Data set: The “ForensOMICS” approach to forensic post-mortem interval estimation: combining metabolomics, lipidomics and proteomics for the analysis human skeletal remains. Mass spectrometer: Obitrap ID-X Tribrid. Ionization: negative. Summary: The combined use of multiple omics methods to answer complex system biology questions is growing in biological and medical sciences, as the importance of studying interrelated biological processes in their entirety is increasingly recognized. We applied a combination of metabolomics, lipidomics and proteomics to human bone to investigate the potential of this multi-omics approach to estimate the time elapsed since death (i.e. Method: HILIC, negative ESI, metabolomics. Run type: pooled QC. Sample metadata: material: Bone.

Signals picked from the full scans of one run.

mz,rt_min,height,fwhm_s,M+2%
1050.632,4.46,4.5e4,6,-
652.486,4.46,4.4e4,17,-
729.550,4.47,5.0e4,16,-
775.569,4.49,1.2e5,29,-
651.484,4.49,1.0e5,13,-
397.367,4.49,8.5e4,20,-
670.496,4.49,7.5e4,14,-
807.469,4.49,7.3e4,7,-
730.328,4.49,6.8e4,10,-
1049.630,4.49,6.0e4,6,-
1065.637,4.49,5.8e4,7,-
953.210,4.50,1.0e5,5,101
1029.208,4.50,9.3e4,7,-
1030.209,4.51,1.0e5,7,50
536.503,4.53,8.9e4,7,-
656.883,4.53,4.6e4,121,-
575.433,4.55,2.1e5,4,-
683.464,4.55,7.2e4,17,-
712.498,4.55,7.0e4,19,-
369.084,4.55,6.0e4,12,-
801.586,4.56,1.1e5,12,-
686.482,4.56,5.0e4,18,-
645.469,4.57,8.9e4,19,-
453.393,4.58,9.3e4,6,-
765.585,4.59,7.2e4,13,-
593.404,4.60,1.3e5,6,-
685.476,4.60,6.1e4,21,-
1039.622,4.60,5.5e4,10,-
781.580,4.60,4.5e4,20,-
619.307,4.64,1.4e5,6,13
522.321,4.64,9.3e4,5,-
710.483,4.65,1.0e5,19,-
677.497,4.69,1.3e5,18,-
756.568,4.69,4.8e4,26,-
601.482,4.69,4.4e4,21,-
1035.701,4.70,4.4e4,10,-
602.482,4.70,4.9e4,9,-
705.516,4.71,7.6e4,6,-
871.651,4.71,4.9e4,14,-
1177.643,4.72,5.5e4,8,-
1079.653,4.75,1.9e5,8,63
1063.665,4.75,1.5e5,6,23
1089.681,4.75,9.4e4,8,30
755.565,4.75,9.0e4,26,-
679.512,4.75,5.3e4,7,-
761.552,4.75,5.1e4,12,-
1178.646,4.75,4.9e4,7,-
597.410,4.76,6.8e4,6,24
1106.671,4.76,4.9e4,7,-
614.399,4.77,4.4e4,7,-
1119.718,4.80,5.3e4,6,33
621.471,4.81,5.6e4,8,-
1118.720,4.83,5.5e4,7,-
787.570,4.84,4.6e4,10,-
765.584,4.85,8.9e4,14,-
767.543,4.86,5.1e4,7,-
789.142,4.86,4.8e4,6,71
524.357,4.89,8.8e4,6,-
497.338,4.89,8.7e4,6,-
621.344,4.89,7.7e4,5,-
735.529,4.89,4.6e4,6,-
727.512,4.90,1.3e5,6,38
1127.653,4.90,5.7e4,8,-
737.542,4.92,2.2e5,5,-
439.414,4.92,1.1e5,6,-
791.601,4.92,1.0e5,14,-
1101.637,4.92,1.0e5,6,58
851.518,4.92,8.6e4,5,21
1128.656,4.92,7.0e4,7,37
1111.666,4.92,6.6e4,7,-
1137.682,4.92,4.7e4,7,-
753.528,4.93,2.1e5,7,48
396.289,4.93,2.0e5,5,-
877.534,4.93,1.6e5,7,18
831.545,4.93,8.5e4,8,-
505.331,4.93,7.0e4,6,-
780.547,4.93,5.7e4,8,-
637.430,4.93,5.2e4,5,-
1089.666,4.95,8.1e4,8,35
1022.717,4.95,5.6e4,42,-
1093.669,4.97,1.9e5,7,69
1063.646,4.97,6.9e4,6,-
719.484,4.97,6.9e4,6,-
643.476,4.97,5.8e4,14,-
1077.682,4.98,1.6e5,9,-
653.507,4.98,1.4e5,7,12
1103.698,4.98,8.7e4,7,33
553.481,4.98,7.5e4,6,-
1191.659,4.98,6.3e4,9,36
411.382,4.98,5.5e4,29,-
824.562,4.98,4.5e4,5,-
821.612,5.01,2.1e5,10,20
412.121,5.02,6.5e4,91,-
609.450,5.02,5.0e4,6,-
761.544,5.05,5.1e4,7,-
715.472,5.06,5.9e4,4,-
707.484,5.06,4.6e4,6,-
523.362,5.07,1.1e5,6,-
621.471,5.07,7.2e4,17,-
647.484,5.08,8.8e4,7,20
847.588,5.11,4.7e4,12,-
819.543,5.14,1.3e5,6,-
1126.684,5.14,5.3e4,10,-
790.567,5.14,5.0e4,8,-
1141.669,5.14,4.7e4,6,83
845.559,5.15,2.0e5,11,-
945.198,5.15,1.1e5,5,62
794.562,5.16,2.3e5,10,-
465.429,5.16,1.1e5,8,-
991.188,5.17,1.6e5,5,79
980.707,5.17,5.4e4,23,-
889.661,5.17,4.4e4,9,-
1116.655,5.18,7.0e4,10,-
916.223,5.18,5.9e4,5,59
816.583,5.20,1.2e5,11,15
795.564,5.20,1.2e5,12,-
1023.725,5.20,4.7e4,16,-
771.547,5.20,4.5e4,11,-
1115.652,5.21,1.1e5,10,-
1125.681,5.21,8.1e4,8,-
1007.733,5.21,7.4e4,23,-
1117.653,5.21,5.6e4,10,-
1039.690,5.22,1.1e5,6,57
566.477,5.22,7.5e4,6,-
731.565,5.22,6.2e4,8,-
1049.718,5.23,1.8e5,7,24
1006.723,5.23,6.0e4,20,-
873.604,5.23,5.2e4,10,-
978.691,5.23,4.4e4,24,-
492.449,5.24,4.7e4,7,-
491.445,5.27,1.3e5,8,-
1023.705,5.28,1.6e5,6,19
459.325,5.28,1.3e5,6,-
1013.675,5.28,1.0e5,7,56
1077.661,5.28,1.0e5,7,29
505.330,5.28,9.9e4,6,-
553.481,5.28,7.1e4,6,-
1091.696,5.28,8.1e4,7,-
1081.668,5.29,1.4e5,8,57
1089.660,5.29,4.3e4,4,-
803.599,5.30,1.6e5,23,-
855.506,5.30,1.2e5,6,11
923.493,5.31,6.9e4,6,-
598.458,5.33,5.3e4,6,-
715.472,5.33,4.8e4,7,-
873.667,5.34,1.1e5,7,17
647.484,5.34,1.0e5,7,-
1179.732,5.34,8.2e4,7,26
659.463,5.34,7.0e4,10,-
783.464,5.34,4.4e4,6,-
611.397,5.35,6.4e4,5,-
621.435,5.36,6.8e4,6,-
758.544,5.38,6.3e4,7,-
1085.915,5.39,4.7e4,7,-
879.548,5.40,2.4e5,7,15
833.559,5.40,1.4e5,7,-
804.585,5.40,5.8e4,4,-
1189.751,5.40,4.7e4,7,-
651.481,5.41,9.0e4,10,-
831.600,5.42,1.0e5,9,-
835.613,5.42,6.5e4,7,-
687.481,5.43,7.1e4,14,-
813.534,5.44,1.8e5,7,13
809.484,5.44,7.1e4,12,23
652.485,5.44,4.6e4,9,-
712.498,5.45,1.7e5,13,-
830.598,5.45,1.6e5,7,-
685.479,5.45,1.6e5,15,-
881.521,5.45,7.4e4,7,-
1191.764,5.45,5.7e4,7,35
1027.228,5.47,7.4e4,6,72
1129.667,5.47,7.3e4,6,58
622.467,5.47,7.2e4,11,-
1139.696,5.47,5.8e4,6,-
949.508,5.47,5.1e4,7,-
561.453,5.49,6.8e4,5,-
523.277,5.49,5.5e4,7,-
497.261,5.50,2.3e5,6,-
653.497,5.50,2.3e5,20,-
789.585,5.50,2.0e5,8,-
446.375,5.50,1.2e5,6,-
749.544,5.50,8.0e4,6,-
1103.226,5.50,7.9e4,5,103
804.603,5.50,6.8e4,17,-
564.425,5.50,6.2e4,7,-
643.469,5.50,4.9e4,8,-
975.672,5.51,4.8e4,21,-
531.440,5.53,1.3e5,19,-
467.445,5.53,6.4e4,7,-
773.531,5.54,5.5e4,6,-
774.531,5.54,4.6e4,8,-
442.892,5.55,5.5e4,158,-
639.529,5.55,5.1e4,7,-
817.604,5.56,1.3e5,8,-
1001.688,5.56,6.9e4,23,-
816.604,5.59,8.2e4,12,-
1002.691,5.59,4.4e4,27,-
753.548,5.60,6.9e4,7,-
1095.681,5.60,5.3e4,7,-
793.489,5.60,4.9e4,7,-
815.601,5.62,1.2e5,14,-
693.529,5.63,1.5e5,6,-
677.497,5.63,9.5e4,19,-
523.362,5.64,1.9e5,6,-
526.446,5.64,1.6e5,7,-
705.528,5.64,7.9e4,11,-
516.417,5.64,7.2e4,5,-
543.436,5.64,6.4e4,11,-
668.472,5.64,5.6e4,10,-
513.333,5.64,5.2e4,4,-
568.456,5.65,1.0e5,6,-
558.427,5.65,5.0e4,6,-
640.422,5.65,4.9e4,5,-
1077.660,5.65,4.5e4,6,-
667.469,5.65,4.5e4,11,-
605.334,5.66,4.9e4,24,-
779.564,5.66,4.8e4,16,-
660.459,5.67,1.0e5,8,-
577.481,5.69,8.6e4,6,-
686.475,5.70,1.9e5,7,11
588.482,5.70,1.3e5,6,-
517.298,5.70,5.9e4,72,-
578.453,5.71,6.7e4,7,-
694.488,5.71,6.4e4,12,-
507.440,5.71,4.9e4,7,-
800.542,5.72,4.9e4,5,-
721.548,5.73,2.0e5,6,11
445.258,5.73,1.2e5,129,-
751.570,5.73,7.7e4,11,-
603.461,5.73,7.0e4,7,-
733.500,5.73,4.4e4,4,-
409.309,5.74,1.1e5,5,-
374.905,5.74,5.2e4,74,-
552.461,5.76,1.7e5,7,11
703.513,5.76,5.9e4,7,-
569.451,5.77,8.2e4,7,-
542.432,5.78,8.4e4,7,-
582.878,5.78,7.7e4,152,-
841.614,5.78,7.3e4,7,-
666.438,5.78,5.5e4,7,-
649.371,5.78,4.5e4,22,-
578.867,5.79,4.4e4,84,-
510.879,5.80,5.4e4,64,-
651.566,5.83,1.2e5,6,-
668.556,5.83,9.5e4,5,-
835.531,5.83,7.4e4,7,-
778.589,5.84,9.4e4,10,-
765.541,5.84,5.6e4,5,-
641.537,5.84,5.4e4,5,-
805.580,5.86,6.7e4,10,-
795.595,5.86,5.5e4,22,-
606.322,5.86,4.6e4,37,-
807.595,5.87,9.0e4,14,-
575.469,5.87,7.9e4,6,-
1107.683,5.88,8.0e4,7,68
937.508,5.88,5.7e4,6,-
870.525,5.88,5.4e4,5,-
815.601,5.90,2.2e5,7,-
801.535,5.90,2.2e5,6,12
885.546,5.90,1.7e5,6,14
1082.671,5.90,9.0e4,6,-
1091.697,5.90,6.7e4,5,-
869.521,5.91,1.1e5,6,-
660.431,5.91,6.0e4,5,-
668.472,5.91,4.5e4,12,-
745.548,5.92,7.0e4,8,-
1081.668,5.93,1.3e5,5,-
655.513,5.93,1.2e5,7,-
757.417,5.93,5.2e4,5,-
1092.701,5.93,4.5e4,6,-
826.558,5.94,1.1e5,6,-
795.572,5.98,4.7e4,5,-
639.481,5.98,4.5e4,6,-
747.562,5.99,4.7e4,8,-
694.487,6.00,8.2e4,8,-
969.679,6.00,4.6e4,31,-
674.474,6.00,4.5e4,8,-
677.497,6.01,9.3e4,9,-
483.326,6.01,7.3e4,60,-
667.469,6.01,6.8e4,8,-
681.528,6.03,2.2e5,8,8
1019.697,6.03,5.4e4,30,-
1023.729,6.04,1.5e5,31,-
772.374,6.04,9.7e4,57,-
611.466,6.04,9.4e4,6,-
998.715,6.04,8.9e4,30,-
759.564,6.04,7.6e4,6,-
726.385,6.04,7.0e4,63,-
881.631,6.04,5.0e4,20,-
809.577,6.04,4.6e4,7,-
650.367,6.04,4.4e4,50,-
905.564,6.05,1.1e5,6,-
751.570,6.05,1.1e5,8,-
859.578,6.05,8.2e4,7,-
821.611,6.05,7.2e4,25,-
684.338,6.05,4.4e4,61,-
615.494,6.07,7.5e4,9,-
809.611,6.07,7.1e4,6,-
795.595,6.07,4.3e4,11,-
598.503,6.08,2.2e5,8,-
765.580,6.08,2.1e5,11,20
533.456,6.08,1.5e5,8,-
747.515,6.08,1.2e5,7,-
831.546,6.08,1.1e5,6,-
841.616,6.08,1.0e5,7,-
773.531,6.08,9.4e4,9,-
588.474,6.08,9.1e4,7,43
712.481,6.08,5.8e4,7,-
752.574,6.08,4.9e4,8,-
808.577,6.08,4.9e4,5,-
1129.667,6.08,4.5e4,6,63
899.532,6.08,4.4e4,7,-
1068.664,6.09,1.7e5,7,24
755.543,6.09,7.3e4,7,35
1121.700,6.10,5.8e4,9,-
671.507,6.12,1.9e5,18,12
922.608,6.12,7.8e4,6,-
842.619,6.12,7.3e4,7,-
921.663,6.12,5.7e4,11,-
993.680,6.12,5.5e4,40,-
774.534,6.12,4.7e4,7,-
1013.704,6.12,4.5e4,24,-
688.498,6.12,4.5e4,20,-
1066.209,6.13,1.9e5,6,50
514.891,6.13,1.0e5,158,-
1022.216,6.13,5.6e4,6,-
991.243,6.13,5.2e4,6,-
1105.714,6.14,6.8e4,7,19
1123.703,6.14,4.4e4,8,-
1065.208,6.15,1.6e5,6,-
1019.217,6.15,1.2e5,6,77
634.467,6.15,6.4e4,5,-
992.241,6.15,4.9e4,5,-
995.697,6.16,1.3e5,30,-
1095.684,6.16,1.1e5,9,54
990.242,6.16,5.7e4,6,-
604.493,6.17,4.6e4,7,-
1021.714,6.20,1.3e5,27,-
575.429,6.20,8.3e4,9,-
714.514,6.20,6.4e4,8,-
804.605,6.21,1.3e5,15,-
789.585,6.21,8.2e4,10,-
687.495,6.21,6.3e4,17,-
530.433,6.21,5.8e4,5,-
557.452,6.21,5.4e4,7,-
948.682,6.21,4.6e4,13,-
540.461,6.22,1.4e5,6,-
762.570,6.22,8.7e4,6,-
665.498,6.24,1.2e5,6,-
947.678,6.24,6.1e4,21,-
662.474,6.24,5.8e4,7,-
650.866,6.24,5.0e4,57,-
645.484,6.25,5.1e4,8,-
790.588,6.25,4.6e4,9,-
996.700,6.26,8.8e4,32,-
799.578,6.26,5.1e4,8,-
808.635,6.26,4.8e4,7,-
514.409,6.26,4.3e4,8,-
844.614,6.28,1.5e5,8,21
605.476,6.28,8.7e4,8,-
735.563,6.28,6.6e4,5,-
482.331,6.28,6.5e4,44,-
780.595,6.29,2.2e5,7,-
655.513,6.29,2.1e5,8,12
706.597,6.29,1.5e5,10,13
759.595,6.29,8.2e4,7,-
696.568,6.29,7.7e4,11,38
570.471,6.29,7.5e4,5,-
847.579,6.29,5.2e4,8,-
752.529,6.30,1.6e5,9,-
1022.717,6.30,1.1e5,24,-
1153.710,6.30,4.8e4,7,-
691.512,6.31,1.3e5,6,-
893.564,6.31,9.0e4,7,29
762.526,6.31,5.9e4,6,39
723.587,6.31,4.8e4,12,-
769.559,6.32,2.0e5,8,39
953.683,6.32,5.9e4,14,-
840.541,6.32,5.6e4,5,-
855.615,6.33,4.7e4,13,-
579.461,6.33,4.5e4,12,-
803.601,6.35,2.4e5,16,-
533.456,6.35,1.9e5,12,-
923.591,6.35,1.6e5,6,18
743.521,6.35,9.8e4,5,43
459.346,6.35,8.7e4,5,-
439.282,6.35,6.3e4,57,-
839.622,6.35,6.1e4,25,-
727.534,6.35,5.0e4,6,-
566.476,6.35,4.8e4,8,-
862.645,6.35,4.4e4,9,-
861.642,6.35,4.3e4,8,-
1101.246,6.36,6.9e4,5,96
973.694,6.36,6.5e4,13,-
896.583,6.36,4.8e4,5,-
493.461,6.37,1.7e5,10,-
974.599,6.37,1.5e5,5,-
607.455,6.37,6.7e4,5,-
586.458,6.37,4.5e4,4,-
1177.244,6.38,8.6e4,5,97
